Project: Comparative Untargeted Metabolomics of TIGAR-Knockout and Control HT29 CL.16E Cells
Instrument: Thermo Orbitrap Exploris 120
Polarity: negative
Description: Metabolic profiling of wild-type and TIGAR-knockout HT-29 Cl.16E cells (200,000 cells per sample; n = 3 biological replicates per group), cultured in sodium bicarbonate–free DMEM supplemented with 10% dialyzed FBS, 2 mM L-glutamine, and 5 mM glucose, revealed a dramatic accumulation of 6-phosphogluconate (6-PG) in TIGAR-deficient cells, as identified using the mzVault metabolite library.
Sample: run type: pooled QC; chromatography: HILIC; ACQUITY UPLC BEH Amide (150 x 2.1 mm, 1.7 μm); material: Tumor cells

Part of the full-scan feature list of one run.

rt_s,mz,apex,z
445,155.066,1.1e5,-
445,74.991,1.8e5,-
446,89.024,4.6e5,-
446,119.002,1.4e5,-
446,89.043,5.7e5,-
446,85.029,1.7e5,-
446,98.025,1.4e5,-
446,91.022,3.0e5,-
447,97.984,3.0e5,-
447,74.025,2.9e5,1
447,73.029,1.2e5,-
447,88.040,3.8e5,-
447,91.022,2.7e5,-
447,74.968,1.7e5,-
447,85.029,1.5e5,-
447,100.986,2.0e5,-
448,116.960,2.4e5,-
448,119.002,1.6e5,-
448,77.970,4.4e5,-
448,91.022,3.0e5,-
448,74.991,1.9e5,-
448,122.968,1.6e5,-
449,97.984,3.0e5,-
449,74.025,2.7e5,-
449,74.968,1.4e5,-
449,94.977,1.2e5,-
449,98.025,1.3e5,-
449,80.002,1.5e5,-
450,89.024,4.6e5,-
450,116.929,2.1e5,-
450,84.991,9.4e4,-
450,88.040,3.3e5,-
450,118.952,1.2e5,-
451,91.030,1.7e5,-
451,109.016,1.0e5,-
451,102.056,1.7e5,1
451,91.022,2.6e5,-
451,74.991,1.6e5,-
451,93.001,1.3e5,-
452,114.056,2.2e5,-
